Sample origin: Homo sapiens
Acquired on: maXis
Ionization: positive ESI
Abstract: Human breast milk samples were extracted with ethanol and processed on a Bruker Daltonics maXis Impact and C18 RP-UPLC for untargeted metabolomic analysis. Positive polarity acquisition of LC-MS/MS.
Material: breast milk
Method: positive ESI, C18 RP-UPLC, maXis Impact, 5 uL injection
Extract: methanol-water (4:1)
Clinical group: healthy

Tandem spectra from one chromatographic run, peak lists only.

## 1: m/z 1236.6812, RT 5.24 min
1060.620   30, 1059.626   16, 946.546   20, 905.482   27, 887.456   24, 721.419   16, 624.364   17, 598.298   17, 511.287   26, 507.226   26, 436.246   36, 399.217   22, 381.208   19, 371.223   24, 363.201   23, 354.177   21, 342.189   15, 341.183   91, 324.161   15, 323.170   46, 287.142   15, 286.134   22, 268.135   24, 227.117   17, 226.118   100, 211.142   28, 198.120   26, 183.148   31

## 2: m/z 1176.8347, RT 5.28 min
1144.645   12, 1143.648   14, 1060.615   14, 922.469   15, 889.509   16, 862.472   12, 624.375   20, 598.302   20, 512.291   14, 511.302   19, 507.209   11, 453.245   21, 448.229   16, 437.253   11, 436.252   35, 421.277   14, 397.223   13, 396.219   13, 388.168   13, 354.176   13, 327.168   20, 323.171   30, 245.134   12, 227.121   16, 226.118   100, 211.145   33, 198.120   20, 183.151   20

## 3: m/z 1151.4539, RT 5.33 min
1144.644   17, 1143.663   23, 1059.623   19, 905.536   14, 598.295   22, 511.288   22, 507.236   16, 453.251   18, 440.251   16, 436.256   47, 427.235   14, 396.215   19, 339.203   16, 324.178   20, 323.171   43, 310.215   19, 295.176   15, 245.125   15, 233.130   17, 231.116   21, 227.120   15, 226.119   100, 217.136   14, 211.144   34, 203.120   23, 197.130   26, 183.149   39, 169.133   18

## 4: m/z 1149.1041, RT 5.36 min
1144.657   17, 1143.687   18, 1059.600   16, 784.930   13, 698.375   13, 663.419   13, 624.375   18, 552.318   17, 511.278   15, 470.281   14, 436.258   42, 354.175   19, 339.207   15, 327.164   24, 324.229   14, 323.173   27, 310.208   15, 245.129   16, 227.125   14, 226.118   100, 212.145   18, 211.143   34, 205.120   15, 203.118   42, 198.130   17, 197.128   15, 183.149   49, 169.131   15

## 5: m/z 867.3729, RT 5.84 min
861.350   2, 847.193   2, 811.927   2, 736.992   3, 696.109   2, 644.154   2, 619.252   2, 606.356   3, 605.026   3, 581.481   2, 557.300   2, 522.045   2, 512.224   2, 455.164   14, 454.170   21, 453.167   100, 439.241   2, 418.285   2, 355.180   3, 323.175   3, 258.144   2, 226.125   4, 219.087   2, 211.140   2, 159.124   2, 157.134   3, 136.077   2, 106.051   2

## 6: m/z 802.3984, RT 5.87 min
802.395   6, 793.164   3, 726.015   3, 656.070   4, 617.072   3, 604.326   5, 587.313   4, 557.311   6, 556.301   11, 478.291   3, 466.126   6, 438.195   3, 437.188   9, 430.104   8, 341.115   4, 338.276   29, 337.274   100, 304.079   3, 268.055   4, 245.149   3, 220.034   21, 188.097   5, 184.076   4, 169.134   4, 134.965   4, 129.101   6, 111.082   4, 95.085   4

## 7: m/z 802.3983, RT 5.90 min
681.438   6, 650.614   8, 614.865   7, 586.305   10, 556.314   13, 511.476   7, 487.285   7, 448.115   7, 438.202   8, 437.193   19, 416.234   9, 391.241   9, 382.217   8, 372.806   6, 338.274   25, 337.271   100, 282.178   8, 268.053   7, 251.051   7, 243.145   7, 230.123   6, 220.036   13, 212.095   7, 189.164   8, 184.074   9, 172.973   7, 152.071   12, 116.090   7

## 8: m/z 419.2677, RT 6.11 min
419.268   3, 283.143   12, 267.140   3, 266.135   10, 265.131   100, 248.125   5, 247.121   56, 229.111   17, 211.100   12

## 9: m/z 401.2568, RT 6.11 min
284.141   2, 283.145   13, 266.135   12, 265.131   100, 250.151   2, 249.154   8, 248.124   5, 247.121   66, 229.111   18, 212.104   2, 211.100   18

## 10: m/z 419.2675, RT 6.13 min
288.150   2, 283.141   10, 266.136   8, 265.132   100, 248.126   4, 247.122   58, 229.111   23, 211.096   7

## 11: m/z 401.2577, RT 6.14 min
383.243   2, 376.212   3, 327.191   4, 321.175   2, 303.193   3, 290.993   2, 284.153   4, 283.144   11, 267.133   8, 266.133   6, 265.132   100, 251.154   2, 249.158   6, 249.126   3, 248.115   3, 247.124   65, 247.085   4, 246.916   3, 233.107   4, 231.116   3, 229.115   13, 220.094   3, 211.103   10, 182.058   3, 177.003   2, 149.016   3, 145.100   3, 131.005   3

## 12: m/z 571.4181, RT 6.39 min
479.044   6, 454.039   7, 448.098   6, 425.203   6, 420.090   6, 414.124   6, 403.110   7, 387.295   5, 332.202   6, 327.184   6, 314.980   8, 313.273   15, 303.984   7, 298.202   13, 297.204   100, 293.264   7, 293.163   7, 267.984   6, 247.000   7, 239.155   6, 235.106   5, 224.935   6, 191.038   6, 184.071   34, 173.023   6, 155.008   10, 127.037   6, 125.001   6

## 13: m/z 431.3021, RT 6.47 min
413.204   8, 350.192   12, 349.193   75, 332.178   11, 331.184   30, 316.179   11, 303.711   8, 294.196   33, 293.169   17, 289.916   7, 276.158   18, 275.154   100, 257.214   8, 257.144   31, 244.063   7, 224.053   8, 223.049   87, 203.111   24, 184.173   7, 183.176   9, 167.022   56, 153.011   8, 151.965   8, 149.012   24, 140.064   7, 131.000   19, 112.029   8, 93.021   8

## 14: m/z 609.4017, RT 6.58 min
609.396   8, 600.169   7, 589.262   5, 539.757   5, 525.534   6, 459.665   5, 368.080   5, 355.230   6, 355.201   7, 354.198   17, 353.198   100, 353.087   6, 351.186   8, 349.924   5, 349.210   6, 338.208   6, 337.098   9, 336.190   11, 335.188   49, 329.204   9, 320.061   7, 317.177   15, 265.131   6, 231.087   5, 210.107   7, 171.015   6, 166.085   7, 133.096   7

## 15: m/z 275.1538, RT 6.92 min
275.153   100, 259.177   2, 258.143   4, 257.142   30, 241.164   4, 240.132   3, 239.133   17, 226.157   1, 215.016   1, 212.160   2, 201.088   1, 200.115   1, 186.096   1, 174.091   2, 171.036   2, 169.054   1, 165.020   1, 163.112   1, 159.079   1, 153.054   2, 151.005   1, 148.009   2, 144.060   2, 123.083   1, 110.985   2, 103.079   2, 93.074   2, 83.002   1

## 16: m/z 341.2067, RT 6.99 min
341.209   54, 339.187   9, 311.135   8, 297.153   7, 294.167   13, 293.165   51, 279.218   6, 279.145   12, 275.153   100, 258.144   6, 257.148   9, 239.133   11, 238.146   6, 227.086   8, 214.099   6, 189.008   8, 184.987   6, 178.981   5, 174.992   9, 169.027   6, 163.022   10, 160.988   9, 150.955   8, 149.004   7, 145.016   10, 143.998   11, 141.996   6, 105.037   6

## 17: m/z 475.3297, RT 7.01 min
473.347   3, 311.173   2, 309.135   3, 294.175   3, 293.163   56, 276.159   16, 275.152   100, 258.144   5, 257.140   23, 239.131   14

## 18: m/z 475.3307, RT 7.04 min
457.324   4, 311.175   5, 294.167   6, 293.164   45, 276.159   13, 275.153   100, 257.143   21, 239.137   5

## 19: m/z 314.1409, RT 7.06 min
311.186   7, 309.134   7, 294.171   8, 293.162   37, 292.129   5, 278.189   4, 276.159   12, 275.151   100, 271.106   5, 261.217   6, 258.151   6, 257.141   21, 252.078   8, 239.130   8, 225.046   4, 201.032   6, 199.028   4, 175.006   5, 174.990   5, 156.981   7, 155.044   5, 151.017   4, 149.059   8, 111.078   5, 109.099   5, 105.075   5, 105.035   10, 85.964   4

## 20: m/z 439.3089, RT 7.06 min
395.279   2, 394.203   2, 352.260   2, 323.035   2, 313.083   2, 311.168   5, 306.143   3, 304.952   3, 294.173   9, 293.165   39, 293.083   3, 277.149   3, 276.158   14, 275.153   100, 275.109   3, 273.139   2, 261.104   2, 257.140   14, 240.133   2, 239.130   5, 231.084   3, 223.042   2, 217.105   3, 173.133   2, 164.987   2, 147.093   3, 141.020   2, 109.103   4

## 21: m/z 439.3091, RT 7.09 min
437.189   6, 385.132   5, 378.167   4, 377.094   5, 371.206   5, 351.179   6, 335.023   4, 324.048   5, 321.191   5, 311.178   7, 311.138   5, 303.190   9, 299.138   5, 293.163   61, 285.170   7, 277.132   5, 276.163   8, 275.152   100, 258.156   5, 257.142   21, 250.984   5, 239.130   28, 207.036   4, 143.956   4, 143.001   7, 104.997   4, 102.948   6, 95.012   7

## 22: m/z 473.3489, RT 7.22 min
378.222   11, 377.222   46, 360.217   13, 359.211   61, 341.202   7, 339.203   4, 331.232   3, 323.231   9, 322.728   21, 322.226   43, 321.196   17, 305.191   4, 304.188   20, 303.185   100, 286.175   6, 285.244   9, 285.174   37, 267.162   16, 224.052   8, 223.049   89, 217.128   45, 211.207   12, 208.128   3, 167.023   36, 149.013   22, 131.002   16, 116.983   4, 112.028   25

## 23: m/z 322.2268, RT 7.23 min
305.185   4, 304.186   26, 303.184   100, 286.178   11, 285.240   7, 285.171   21, 268.168   6, 267.169   23, 223.047   26, 211.207   5, 208.053   5, 193.191   5, 185.034   5, 174.119   4, 167.023   36, 153.134   7, 153.025   4, 149.014   39, 134.996   4, 131.002   26, 112.988   4, 112.029   11, 107.049   10, 103.037   4, 98.977   5, 95.085   8, 82.075   5, 81.070   4

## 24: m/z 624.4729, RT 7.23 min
622.030   38, 540.006   4, 377.223   5, 359.210   7, 326.237   7, 325.235   100, 323.228   4, 322.727   11, 322.227   27, 303.185   5, 285.241   3, 223.050   5, 217.127   14

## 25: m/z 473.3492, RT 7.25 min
473.347   22, 378.225   11, 377.222   33, 360.216   9, 359.208   59, 341.203   7, 339.207   5, 323.224   9, 323.191   5, 322.727   17, 322.225   52, 321.194   23, 305.669   6, 304.190   18, 303.186   100, 285.174   28, 267.161   19, 245.083   5, 223.048   71, 217.126   27, 198.120   5, 191.025   5, 167.021   40, 149.013   24, 131.003   18, 112.029   7, 85.102   8, 81.075   7

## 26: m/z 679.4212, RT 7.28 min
679.411   5, 587.417   8, 570.412   11, 569.412   21, 552.404   6, 551.413   8, 536.140   5, 506.216   5, 422.805   5, 395.185   9, 377.260   6, 377.221   11, 377.165   5, 376.217   6, 375.248   6, 360.220   6, 359.208   34, 341.201   21, 326.246   7, 322.255   5, 321.194   20, 304.190   17, 303.184   100, 291.106   5, 285.176   17, 267.162   10, 184.074   5, 167.031   6

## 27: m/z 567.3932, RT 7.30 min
567.388   34, 465.805   5, 460.096   5, 439.185   7, 414.305   5, 411.241   6, 359.206   8, 348.225   6, 341.203   9, 337.096   5, 329.195   7, 322.199   8, 321.193   28, 304.189   10, 303.182   100, 301.167   20, 285.174   36, 284.159   7, 283.295   6, 283.156   16, 267.170   10, 265.149   13, 263.198   7, 258.052   5, 181.027   5, 120.078   5, 115.005   7, 112.030   8

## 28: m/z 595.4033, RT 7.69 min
353.201   3, 337.195   2, 336.193   21, 335.189   100, 318.181   12, 317.179   72, 301.199   3

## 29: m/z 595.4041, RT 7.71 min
353.202   4, 337.199   4, 336.192   19, 335.189   100, 319.172   2, 318.182   12, 317.179   81, 301.203   5

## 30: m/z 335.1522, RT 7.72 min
333.152   20, 323.159   7, 318.178   17, 317.178   100, 255.072   9, 239.049   6, 211.968   7, 201.022   15, 198.013   7, 189.004   11, 187.011   7, 183.044   7, 176.987   11, 172.981   8, 170.999   11, 169.025   7, 157.020   8, 155.003   7, 154.961   8, 153.991   18, 150.986   7, 149.005   9, 146.996   7, 142.984   8, 140.989   13, 132.995   12, 116.990   12, 108.959   8

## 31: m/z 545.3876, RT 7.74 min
353.204   2, 337.178   3, 336.192   18, 335.188   100, 319.187   3, 318.184   16, 317.179   61, 301.201   2, 262.900   2

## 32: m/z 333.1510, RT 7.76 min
333.152   8, 331.213   11, 317.179   100, 303.183   7, 293.139   7, 270.104   7, 245.107   8, 239.005   10, 223.027   10, 211.038   13, 201.042   9, 201.009   7, 189.011   16, 177.025   8, 176.989   8, 175.023   7, 174.991   28, 169.013   10, 168.982   12, 165.969   11, 165.005   10, 157.014   13, 154.998   12, 150.061   15, 149.061   30, 149.006   11, 134.992   12, 91.056   9

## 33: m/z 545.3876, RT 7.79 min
529.495   3, 528.478   4, 488.909   2, 456.031   3, 445.183   2, 378.134   3, 359.257   4, 354.197   2, 353.193   2, 345.344   3, 337.194   4, 336.243   2, 336.193   21, 335.190   100, 332.156   3, 319.229   3, 318.177   14, 317.320   4, 317.179   80, 303.181   3, 301.214   3, 259.119   2, 255.098   2, 254.095   2, 245.102   4, 210.069   2, 185.031   3, 184.077   3

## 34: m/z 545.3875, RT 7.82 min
451.185   4, 416.176   4, 391.208   4, 367.192   4, 356.965   4, 353.198   4, 336.190   22, 335.379   4, 335.233   9, 335.190   100, 325.203   5, 319.188   7, 318.181   7, 317.214   11, 317.178   86, 278.091   5, 257.107   4, 233.039   4, 184.074   4, 181.023   4, 166.991   4, 164.977   4, 153.955   4, 144.072   4, 115.004   4, 113.979   4

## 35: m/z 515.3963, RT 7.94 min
405.253   18, 388.243   8, 387.241   44, 352.249   13, 350.760   29, 350.259   51, 349.225   10, 332.220   16, 331.217   100, 314.210   12, 313.268   12, 313.207   19, 296.199   7, 295.196   24, 241.068   5, 239.235   9, 232.144   6, 231.143   36, 223.048   55, 212.131   5, 203.128   6, 167.024   31, 151.148   5, 149.012   17, 131.000   7, 112.028   22, 110.105   6, 103.022   6

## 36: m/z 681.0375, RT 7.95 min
354.270   11, 353.267   100, 350.759   8, 350.258   17, 231.143   5

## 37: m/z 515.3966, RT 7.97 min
405.255   26, 388.244   21, 387.242   67, 367.194   6, 352.247   5, 351.270   5, 350.758   20, 350.256   48, 349.229   16, 333.222   5, 332.226   16, 331.216   100, 314.268   5, 314.209   10, 313.276   13, 313.207   40, 295.195   22, 240.150   5, 231.143   80, 224.053   8, 223.050   74, 185.029   4, 167.023   22, 149.012   13, 131.050   5, 130.998   10, 121.030   7, 112.027   20

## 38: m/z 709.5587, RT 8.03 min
467.058   2, 414.813   2, 411.347   2, 383.164   6, 381.286   2, 380.290   8, 379.283   100, 378.140   2, 377.722   2, 363.777   2, 363.179   2, 361.207   3, 355.274   3, 354.273   24, 353.267   100, 349.211   2, 343.189   4, 240.151   3, 186.950   2, 184.071   2

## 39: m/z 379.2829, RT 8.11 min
379.286   100, 338.163   5, 337.207   11, 336.168   12, 335.153   8, 334.166   7, 319.199   7, 243.057   5, 227.018   9, 225.043   6, 222.998   8, 221.080   5, 204.081   5, 203.024   7, 199.025   12, 195.044   9, 193.005   7, 191.011   7, 190.025   5, 189.014   16, 186.984   5, 185.042   7, 179.040   6, 174.992   5, 140.986   6, 139.002   6, 124.985   5, 105.075   6

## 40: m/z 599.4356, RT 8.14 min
379.288   2, 360.211   2, 356.224   6, 355.216   25, 338.209   19, 337.206   100, 320.204   3, 319.196   21

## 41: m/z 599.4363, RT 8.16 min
360.220   2, 356.217   6, 355.217   20, 339.213   3, 338.209   20, 337.206   100, 321.227   4, 320.196   6, 319.197   22

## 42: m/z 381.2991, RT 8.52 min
381.300   15, 223.101   15, 213.039   21, 205.019   22, 203.022   55, 201.022   24, 199.027   62, 199.004   15, 197.059   16, 191.004   23, 190.010   22, 189.006   98, 187.005   29, 185.012   100, 181.051   15, 176.987   19, 174.990   91, 172.992   30, 171.031   29, 170.995   57, 167.037   16, 165.022   18, 161.011   23, 156.983   17, 153.021   15, 143.002   25, 134.998   15, 131.000   36

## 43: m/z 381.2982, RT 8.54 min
217.035   20, 209.081   14, 205.018   19, 203.023   45, 199.027   38, 191.002   30, 189.006   100, 187.008   33, 185.011   36, 181.055   39, 176.987   24, 174.991   79, 172.993   18, 171.031   19, 170.996   59, 169.036   17, 167.037   28, 163.005   14, 159.012   13, 157.015   34, 153.022   19, 149.008   15, 144.994   14, 143.001   32, 140.983   25, 132.997   19, 131.002   32, 116.985   20

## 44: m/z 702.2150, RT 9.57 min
431.090   9, 430.090   11, 429.088   24, 373.083   11, 371.101   21, 361.026   11, 360.029   10, 359.032   59, 357.067   17, 356.073   46, 355.070   100, 341.019   18, 305.026   9, 303.019   14, 301.065   7, 300.065   22, 299.062   68, 297.081   7, 287.011   8, 286.004   9, 285.009   38, 281.054   17, 268.981   9, 267.000   11, 225.044   40, 223.064   42, 184.075   79, 167.059   19

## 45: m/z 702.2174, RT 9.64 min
577.534   6, 539.018   7, 429.081   12, 412.735   6, 373.080   8, 371.113   11, 365.110   7, 361.020   14, 359.030   26, 356.075   10, 355.071   49, 344.015   6, 340.294   6, 339.295   12, 337.273   12, 300.071   6, 299.060   22, 285.006   13, 281.048   15, 268.284   6, 239.098   7, 225.046   8, 224.066   7, 223.067   20, 184.074   100, 135.125   6, 111.117   6, 93.068   7

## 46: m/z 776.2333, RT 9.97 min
445.127   9, 430.086   11, 429.090   33, 415.034   13, 373.081   15, 372.106   12, 371.104   37, 361.026   21, 360.026   26, 359.030   34, 357.074   18, 356.074   27, 355.070   100, 341.017   9, 303.023   7, 301.065   13, 300.063   22, 299.063   69, 297.084   13, 286.008   6, 285.011   40, 281.054   18, 267.002   9, 226.047   7, 225.043   10, 224.069   12, 223.063   40, 167.057   15

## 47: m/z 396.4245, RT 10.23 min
396.422   100, 381.881   5, 316.812   7, 315.960   5, 290.134   8, 284.293   7, 281.300   6, 256.265   14, 229.237   14, 228.234   13, 172.170   7, 169.057   5, 134.097   10, 124.090   6, 116.107   5, 88.079   8

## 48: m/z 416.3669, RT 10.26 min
416.366   20, 219.139   3, 205.120   4, 192.111   6, 191.107   29, 177.091   11, 165.086   3, 164.081   4, 163.076   5, 152.079   15, 151.076   100, 150.101   3, 150.070   26, 137.056   2, 123.080   10, 107.051   3

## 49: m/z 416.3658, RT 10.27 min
416.365   25, 205.121   3, 192.111   5, 191.109   27, 177.092   11, 176.081   3, 165.096   2, 164.083   4, 152.082   9, 151.076   100, 150.067   31, 135.106   2, 135.080   6, 124.087   3, 122.074   2, 95.086   3

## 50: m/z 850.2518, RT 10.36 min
447.118   5, 446.123   8, 445.119   10, 430.089   6, 429.089   27, 415.039   7, 373.084   12, 372.100   10, 371.105   28, 361.035   6, 360.033   5, 359.027   36, 357.069   10, 356.073   35, 355.070   100, 341.019   7, 303.023   6, 301.058   6, 300.060   11, 299.063   47, 297.082   7, 288.006   4, 285.009   14, 282.054   7, 281.051   12, 268.977   6, 225.041   11, 223.066   29
